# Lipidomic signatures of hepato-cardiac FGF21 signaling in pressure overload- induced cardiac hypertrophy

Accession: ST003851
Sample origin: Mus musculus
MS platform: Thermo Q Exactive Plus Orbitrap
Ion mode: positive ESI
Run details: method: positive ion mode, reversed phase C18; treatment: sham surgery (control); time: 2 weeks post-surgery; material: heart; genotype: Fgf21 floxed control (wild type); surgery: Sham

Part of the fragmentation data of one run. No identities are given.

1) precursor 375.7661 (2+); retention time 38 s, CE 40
334.7267; 100%
102.0917; 50%
202.1070; 32%
84.0813; 28%
335.2282; 22%
375.7661; 19%
123.1168; 15%
81.0705; 15%
145.0493; 14%
285.1812; 7%
58.0660; 7%
184.1329; 6%
485.2841; 5%
284.6833; 5%
284.1848; 4%
234.1774; 4%
143.0941; 4%
62.0610; 4%
324.2174; 3%
67.0549; 3%
88.1126; 3%
166.1588; 3%

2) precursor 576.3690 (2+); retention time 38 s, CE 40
576.3686; 100%
102.0917; 51%
202.1071; 44%
84.0813; 33%
145.0493; 23%
123.1169; 21%
81.0704; 16%
476.3154; 8%
284.1846; 7%
285.1819; 5%
99.0444; 5%
425.7743; 4%
968.5574; 4%
184.1694; 3%
128.1069; 3%
284.6834; 3%
228.1236; 3%
184.1327; 3%
324.2168; 3%
88.1126; 3%
375.7653; 3%
110.0967; 3%

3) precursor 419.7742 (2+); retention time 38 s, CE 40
419.7737; 100%
202.1068; 34%
216.1230; 28%
123.1169; 27%
81.0704; 26%
84.0814; 25%
312.7133; 25%
145.0491; 14%
140.1433; 14%
99.0442; 13%
159.0652; 10%
541.3467; 9%
102.0916; 9%
313.2152; 7%
88.1125; 7%
149.0229; 6%
115.0392; 6%
102.1278; 6%
95.0857; 5%
258.1703; 5%
284.1840; 5%
341.2414; 4%

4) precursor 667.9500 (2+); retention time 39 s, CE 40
667.9503; 100%
102.0917; 56%
202.1071; 21%
123.1170; 12%
145.0495; 8%
184.1689; 6%
285.1816; 6%
485.2859; 5%
128.1070; 5%
517.3547; 4%
166.1581; 4%
284.1852; 3%
385.2742; 3%
945.1254; 2%
198.8222; 2%
184.5392; 2%
110.0967; 2%
262.1321; 2%
1163.1357; 2%
517.8680; 2%
760.3762; 2%
367.2613; 2%

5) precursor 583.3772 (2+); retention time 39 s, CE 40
583.3757; 100%
102.0916; 53%
84.0813; 37%
202.1070; 24%
123.1168; 23%
216.1226; 21%
81.0705; 18%
145.0493; 13%
159.0649; 11%
99.0444; 9%
476.3159; 7%
285.1803; 6%
115.0391; 6%
284.1848; 6%
166.1588; 4%
375.7656; 4%
868.5474; 4%
432.7813; 4%
184.1693; 4%
95.0859; 4%
128.1070; 3%
982.5817; 3%

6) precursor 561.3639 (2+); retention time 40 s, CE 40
561.3627; 100%
84.0813; 39%
202.1071; 27%
123.1168; 26%
81.0704; 18%
216.1224; 15%
140.1432; 14%
145.0490; 10%
495.3408; 9%
99.0444; 9%
159.0651; 8%
298.2001; 7%
102.0917; 7%
284.1842; 7%
824.5253; 6%
312.7127; 5%
341.2429; 5%
166.1587; 5%
285.1807; 5%
115.0390; 4%
454.3026; 4%
110.0965; 3%

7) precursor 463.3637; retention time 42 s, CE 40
88.1125; 100%

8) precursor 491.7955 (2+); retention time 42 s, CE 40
491.7942; 100%
202.1069; 61%
84.0813; 40%
123.1168; 35%
145.0492; 30%
81.0704; 30%
216.1224; 30%
391.7422; 27%
384.7344; 21%
102.0916; 15%
99.0444; 15%
159.0649; 14%
284.6827; 11%
284.1855; 9%
285.1805; 9%
184.1333; 8%
115.0391; 8%
685.3915; 7%
699.4041; 6%
68.5390; 5%
385.2375; 5%
95.0858; 5%

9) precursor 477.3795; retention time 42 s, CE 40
102.1280; 100%
60.0816; 7%

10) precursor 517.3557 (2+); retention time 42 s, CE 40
476.3155; 100%
102.0916; 45%
84.0812; 44%
517.3544; 43%
202.1069; 36%
476.8162; 26%
123.1169; 21%
145.0491; 15%
81.0704; 14%
285.1810; 9%
375.7668; 9%
184.1334; 7%
284.1853; 7%
485.2813; 6%
102.1281; 5%
324.2169; 5%
284.6831; 4%
95.0859; 4%
166.1591; 4%
128.1066; 4%
99.0444; 4%
184.1693; 4%

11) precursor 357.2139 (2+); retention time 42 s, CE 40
250.1536; 100%
216.1221; 50%
159.0654; 41%
357.2132; 38%
99.0446; 33%
81.0705; 30%
202.1068; 27%
123.1170; 26%
143.0939; 23%
84.0814; 22%
218.9838; 22%
68.4134; 21%
102.0917; 18%
115.0391; 18%
145.0493; 17%
68.4096; 14%
250.6568; 14%
88.1126; 11%
332.9659; 9%
102.1284; 9%
584.0889; 9%
278.9346; 9%

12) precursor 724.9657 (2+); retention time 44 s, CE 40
724.9658; 100%
102.0916; 37%
202.1068; 18%
123.1168; 14%
216.1225; 14%
145.0492; 9%
159.0648; 7%
285.1804; 7%
617.9036; 4%
284.1847; 4%
128.1068; 3%
166.1589; 3%
115.0390; 3%
574.3682; 3%
517.3514; 3%
1151.7288; 2%
184.1686; 2%
1265.7593; 2%
485.2822; 2%
110.0967; 2%
298.2011; 2%
324.2156; 2%

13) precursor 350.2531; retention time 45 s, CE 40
58.0659; 100%
312.9178; 72%
137.9585; 63%

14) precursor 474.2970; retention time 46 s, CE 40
88.1126; 100%

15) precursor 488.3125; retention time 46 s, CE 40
102.1280; 100%
60.0816; 6%
85.1016; 6%

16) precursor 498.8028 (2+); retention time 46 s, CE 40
498.8021; 100%
216.1226; 69%
391.7423; 46%
84.0813; 46%
123.1168; 36%
202.1069; 35%
159.0648; 35%
81.0704; 30%
99.0444; 21%
145.0493; 20%
102.0916; 20%
115.0391; 19%
699.4055; 17%
392.2441; 12%
284.6823; 10%
184.1331; 7%
285.1797; 7%
95.0858; 6%
284.1859; 5%
324.2155; 4%
88.1124; 4%
166.1587; 4%

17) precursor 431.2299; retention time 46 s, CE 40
202.1075; 100%
84.0813; 100%
88.1125; 97%
102.0918; 73%
81.0707; 71%
145.0499; 65%
123.1171; 60%
58.0662; 58%
387.1968; 57%
96.9637; 53%
159.1284; 37%
76.9418; 35%

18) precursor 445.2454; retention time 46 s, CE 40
59.0612; 100%
88.1127; 3%
99.0442; 3%
84.0814; 3%
81.0705; 3%
403.2748; 2%
102.0914; 2%
202.1073; 2%
178.9993; 2%
358.4247; 2%

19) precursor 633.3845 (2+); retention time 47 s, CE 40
633.3843; 100%
202.1069; 39%
123.1168; 21%
216.1225; 21%
145.0492; 20%
99.0444; 11%
159.0649; 10%
102.0916; 9%
533.3306; 8%
526.3245; 8%
285.1808; 7%
284.1849; 7%
115.0390; 5%
485.2890; 4%
425.7738; 4%
95.0859; 3%
228.1227; 3%
968.5564; 3%
166.1585; 3%
982.5760; 3%
284.6833; 3%
533.8334; 3%

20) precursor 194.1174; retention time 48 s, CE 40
194.1171; 100%
135.0438; 85%
58.0660; 25%
107.0496; 15%
176.1068; 6%
148.1109; 4%
134.0956; 4%
105.0699; 3%
152.0696; 3%
123.1380; 3%
61.9703; 3%
50.9589; 2%

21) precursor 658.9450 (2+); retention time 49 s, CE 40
658.9427; 100%
617.9052; 89%
618.4060; 57%
202.1077; 51%
102.0916; 45%
145.0491; 34%
123.1167; 23%
101.0602; 16%
94.9938; 15%
159.4059; 13%
182.0122; 13%

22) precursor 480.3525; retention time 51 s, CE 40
88.1125; 100%
422.2408; 47%
60.0815; 41%
74.0977; 39%
112.0071; 38%

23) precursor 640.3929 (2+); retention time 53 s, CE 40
640.3920; 100%
216.1226; 39%
202.1069; 25%
123.1168; 21%
159.0648; 20%
533.3310; 15%
99.0444; 14%
145.0492; 12%
102.0916; 10%
115.0391; 8%
982.5751; 8%
285.1801; 6%
391.7419; 6%
432.7812; 5%
284.1843; 5%
298.2001; 5%
166.1590; 4%
533.8340; 3%
95.0859; 3%
324.2165; 3%
284.6822; 3%
485.2852; 3%

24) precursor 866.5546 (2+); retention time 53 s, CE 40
866.5479; 100%
202.1070; 20%
216.1227; 11%
123.1169; 10%
285.1808; 9%
145.0493; 9%
184.1693; 5%
159.0649; 5%
284.1855; 4%
715.9647; 3%
166.1576; 3%
485.2856; 3%
324.2155; 3%
228.1215; 2%
1548.9288; 2%
759.4951; 2%
1434.8932; 2%
367.2571; 2%
227.1379; 2%
617.9067; 2%
126.0546; 2%
128.1063; 2%

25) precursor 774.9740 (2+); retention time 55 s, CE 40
774.9726; 100%
202.1073; 33%
216.1230; 15%
123.1162; 14%
145.0484; 13%
284.1859; 9%
567.3676; 7%
667.9156; 6%
159.0649; 6%
574.3660; 5%
228.1220; 5%
1052.0682; 4%
833.1177; 4%
285.1795; 4%
115.0387; 4%
1062.0901; 4%
324.2189; 4%
207.7471; 4%
159.8708; 4%
263.7003; 3%
321.7635; 3%
135.8978; 3%

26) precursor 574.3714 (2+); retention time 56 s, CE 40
533.3327; 100%
84.0811; 75%
202.1075; 67%
574.3697; 51%
81.0701; 38%
145.0495; 32%
123.1172; 29%
325.7205; 23%
88.1124; 21%
89.0599; 20%
102.0917; 20%
189.8280; 20%
553.7211; 19%
99.0442; 19%
536.4337; 18%
116.6590; 17%
143.9618; 17%
117.8282; 14%

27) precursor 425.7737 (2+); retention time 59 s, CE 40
425.7735; 100%
202.1070; 29%
84.0813; 27%
123.1168; 25%
81.0704; 22%
384.7346; 17%
184.1330; 13%
145.0494; 12%
284.6823; 11%
285.1812; 9%
143.0939; 7%
102.0916; 4%
284.1852; 3%
95.0861; 3%
114.5651; 3%
367.2579; 3%
324.2165; 3%
67.0550; 3%
385.2359; 3%
227.1386; 2%
166.1589; 2%
245.1477; 2%

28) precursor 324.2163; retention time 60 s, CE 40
122.5406; 100%
54.4389; 91%
99.1605; 76%
54.8993; 70%
50.7755; 61%

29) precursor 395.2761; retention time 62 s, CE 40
395.2754; 100%
70.0826; 6%
202.1075; 6%
58.0661; 5%
123.1171; 5%
131.0801; 5%
122.9691; 5%
58.0309; 5%
65.9251; 5%
120.0343; 4%
197.8602; 4%
120.9133; 4%

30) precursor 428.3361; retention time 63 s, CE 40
88.1127; 100%
200.7937; 43%
60.0816; 41%
100.9992; 39%

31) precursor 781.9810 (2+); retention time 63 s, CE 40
781.9795; 100%
216.1227; 28%
202.1071; 21%
123.1170; 17%
159.0650; 13%
145.0492; 10%
674.9214; 9%
285.1806; 8%
298.2005; 7%
115.0390; 6%
1265.7666; 6%
574.3745; 5%
533.3308; 5%
284.1844; 4%
166.1581; 3%
391.7411; 3%
398.2681; 3%
284.6820; 3%
184.1322; 3%
675.4317; 2%
485.2849; 2%
324.2153; 2%

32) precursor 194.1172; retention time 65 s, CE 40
194.1171; 100%
135.0440; 91%
58.0660; 18%
107.0494; 14%
176.1072; 5%
149.0593; 4%
133.0648; 3%
148.1115; 3%
105.0705; 3%
144.9751; 2%
52.0727; 2%

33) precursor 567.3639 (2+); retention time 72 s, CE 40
567.3631; 100%
84.0813; 57%
202.1070; 56%
123.1169; 33%
145.0493; 31%
81.0705; 30%
526.3244; 22%
285.1802; 10%
102.0915; 9%
284.1853; 8%
284.6828; 7%
166.1591; 7%
184.1331; 6%
99.0443; 6%
110.0968; 6%
526.8258; 5%
79.0548; 5%
95.0859; 4%
485.2835; 4%
425.7759; 4%
228.1222; 4%
126.0548; 4%

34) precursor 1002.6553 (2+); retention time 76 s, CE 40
184.0730; 100%
1002.6521; 51%
1902.2072; 41%
496.3384; 20%
1903.1893; 19%
755.4905; 16%
1901.2291; 15%
262.9560; 15%
478.3278; 14%
1406.8732; 12%
198.0887; 11%
182.9901; 11%
1405.8706; 10%
510.3533; 10%
754.9905; 10%
288.9714; 8%
1509.9730; 8%
1508.9768; 7%
755.9897; 6%
480.2914; 6%
322.0292; 6%
497.3409; 6%

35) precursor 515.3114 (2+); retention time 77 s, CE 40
104.1072; 100%
515.3122; 28%
86.0969; 20%
485.7741; 9%
478.3284; 8%
198.9678; 8%
180.9572; 5%
184.0734; 4%
124.9998; 4%
926.5122; 3%
278.9337; 3%
210.9673; 3%
163.0153; 3%
105.1108; 2%
240.0987; 2%
534.2850; 2%

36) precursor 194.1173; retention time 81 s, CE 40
194.1171; 100%
135.0439; 94%
58.0660; 24%
107.0494; 15%
149.0592; 5%
152.0707; 5%
148.1123; 4%
133.0645; 3%
105.0705; 3%
134.0966; 3%

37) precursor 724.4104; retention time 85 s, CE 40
88.1126; 100%

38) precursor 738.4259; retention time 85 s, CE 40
102.1281; 100%
85.1017; 8%
60.0816; 7%

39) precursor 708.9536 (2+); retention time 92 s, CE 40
708.9529; 100%
202.1071; 30%
145.0492; 18%
123.1169; 18%
667.9113; 11%
285.1818; 8%
668.4168; 7%
284.1857; 6%
102.0920; 5%
228.1226; 5%
485.2861; 4%
99.0446; 3%
166.1592; 3%
367.2584; 3%
227.1406; 3%
110.0965; 3%
101.0240; 3%
1413.4822; 2%
270.2112; 2%
414.6524; 2%
824.5711; 2%
211.8497; 2%

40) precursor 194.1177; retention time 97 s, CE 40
194.1172; 100%
135.0439; 88%
58.0660; 23%
107.0493; 15%
149.0594; 4%
134.0955; 4%
152.0697; 4%
176.1071; 3%
129.8746; 3%
122.0952; 3%
107.9712; 3%
133.0638; 3%
54.9125; 2%
142.1659; 2%

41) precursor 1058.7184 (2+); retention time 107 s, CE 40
184.0730; 100%
1058.7181; 77%
2014.3253; 50%
524.3698; 21%
2015.2864; 18%
2013.3395; 16%
262.9560; 16%
797.5338; 15%
506.3602; 14%
198.0888; 12%
1490.9534; 12%
182.9905; 11%
797.0409; 11%
538.3858; 11%
1489.9763; 10%
1594.0834; 9%
288.9711; 8%
322.0298; 7%
280.9668; 6%
236.9403; 6%
348.0451; 6%
508.3244; 6%

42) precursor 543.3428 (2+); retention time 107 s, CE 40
104.1073; 100%
543.3434; 35%
86.0970; 19%
198.9678; 10%
513.8069; 6%
506.3582; 5%
982.5679; 5%
184.0739; 5%
180.9572; 4%
124.9997; 4%
154.9414; 3%
172.9525; 3%
210.9681; 3%
514.3100; 3%
341.3051; 2%
105.1105; 2%
163.0150; 2%
240.0999; 2%

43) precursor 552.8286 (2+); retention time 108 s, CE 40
104.1073; 100%
184.0732; 67%
86.0970; 53%
506.3578; 34%
581.2896; 24%
524.3698; 19%
124.9998; 16%
525.2593; 12%
217.9384; 10%
580.2919; 8%
525.3738; 6%
507.3622; 5%
582.2964; 5%
552.8340; 5%
102.0917; 5%
105.1106; 5%
430.9347; 4%
458.1276; 4%
152.1027; 4%
845.8859; 4%
309.6006; 4%
642.0871; 4%

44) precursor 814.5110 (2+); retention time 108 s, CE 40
184.0730; 100%
524.3685; 67%
1104.6451; 23%
506.3604; 16%
124.9994; 15%
525.3773; 11%
581.2890; 11%
684.3908; 9%
525.2620; 9%
217.9392; 7%
1105.6489; 6%
1001.5424; 5%
580.2958; 4%
1015.5610; 4%
820.3813; 4%
547.6964; 4%
506.4325; 4%
648.5592; 4%
385.3026; 4%
408.4028; 4%
113.3896; 4%

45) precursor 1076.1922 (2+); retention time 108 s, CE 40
184.0730; 100%
524.3699; 73%
1629.0115; 27%
1628.0458; 22%
525.3764; 15%
506.3617; 12%
1630.0192; 12%
1104.6469; 11%
1076.1948; 10%
1105.6412; 9%
525.2623; 8%
217.9382; 8%
259.0021; 7%
1568.9397; 5%
199.9278; 5%
364.9883; 5%
581.2923; 5%
1498.3602; 4%
323.9226; 4%
1001.5574; 4%
297.9048; 4%
185.0764; 3%

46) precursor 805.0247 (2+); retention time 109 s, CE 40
805.0269; 100%
543.3474; 83%
184.0730; 81%
1505.9503; 42%
1503.2810; 36%
592.8090; 30%
264.5651; 30%
151.6121; 26%
187.4068; 25%

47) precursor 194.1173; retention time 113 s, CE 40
194.1170; 100%
135.0439; 91%
58.0660; 20%
107.0493; 16%
148.1114; 4%
176.1062; 4%
120.1166; 2%
87.0701; 2%
95.0951; 2%

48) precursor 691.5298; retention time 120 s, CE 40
691.5291; 100%
438.6092; 3%
490.0618; 3%
65.8155; 3%
601.2485; 3%
111.8312; 3%
56.6017; 2%
156.3138; 2%
55.2031; 2%

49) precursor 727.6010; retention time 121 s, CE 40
59.0612; 100%
184.0734; 8%

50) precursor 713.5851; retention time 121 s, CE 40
68.4491; 100%
105.4367; 23%
302.5938; 23%
134.6049; 22%
51.8042; 21%
225.1439; 21%
140.1739; 20%
76.2240; 20%
94.4980; 20%
60.4379; 18%

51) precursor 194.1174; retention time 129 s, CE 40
194.1171; 100%
135.0439; 94%
58.0659; 25%
107.0493; 12%
176.1058; 5%
148.1112; 3%
149.0592; 3%
118.0473; 3%
150.9344; 2%

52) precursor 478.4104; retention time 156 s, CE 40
88.1126; 100%
102.1281; 36%
375.8138; 22%
162.0450; 22%

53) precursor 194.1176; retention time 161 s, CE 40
194.1171; 100%
135.0439; 95%
58.0659; 21%
107.0492; 11%
148.1118; 5%
149.0592; 4%
176.1072; 4%
134.0968; 3%
152.0707; 3%
191.1159; 3%
89.9454; 2%

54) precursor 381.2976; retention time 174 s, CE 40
381.2959; 100%
68.6220; 10%
162.3336; 3%
121.6300; 3%
258.9183; 3%
71.3048; 3%
125.0680; 3%

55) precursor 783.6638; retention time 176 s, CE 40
59.0612; 100%
184.0735; 3%

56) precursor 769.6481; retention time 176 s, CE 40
96.5803; 100%
258.8643; 62%
104.4191; 60%
739.1890; 54%
142.5670; 52%
166.7396; 49%
197.9707; 48%
58.7375; 47%

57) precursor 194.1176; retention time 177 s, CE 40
135.0438; 100%
194.1170; 91%
58.0660; 21%
107.0494; 15%
149.0596; 3%
176.1065; 3%
133.0642; 2%

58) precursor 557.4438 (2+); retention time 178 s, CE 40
378.2879; 100%
341.2355; 29%
112.0282; 24%
378.7893; 22%
149.0117; 16%
131.0014; 13%
223.0485; 10%
323.2255; 9%
359.2466; 6%
245.1580; 6%
96.5804; 5%
415.2685; 5%
85.1018; 4%
95.0856; 4%
109.1018; 4%
81.0704; 4%
447.1676; 3%
81.0103; 3%
112.9909; 3%
132.0340; 2%
342.2419; 2%
102.4885; 2%

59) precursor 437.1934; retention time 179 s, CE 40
437.1911; 100%
372.8535; 6%
59.0611; 6%
236.2940; 6%
241.7701; 6%
76.0188; 6%
77.0634; 5%

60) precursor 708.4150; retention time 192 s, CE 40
88.1126; 100%

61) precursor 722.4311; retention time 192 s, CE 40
102.1280; 100%
60.0816; 7%
85.1017; 4%

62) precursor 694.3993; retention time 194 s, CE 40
74.0971; 100%
57.0708; 4%

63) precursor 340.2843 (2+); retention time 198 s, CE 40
340.2841; 100%
58.0660; 73%
283.2625; 40%
123.1169; 34%
258.1694; 29%
81.0705; 24%
102.0917; 18%
84.0813; 13%
57.0707; 9%
140.1428; 8%
397.3046; 8%
212.1643; 6%
62.0608; 6%
67.0549; 6%
95.0860; 5%
284.2668; 4%
540.4262; 4%
71.0861; 3%
380.2786; 3%
79.0549; 2%
69.0705; 2%
258.1962; 2%
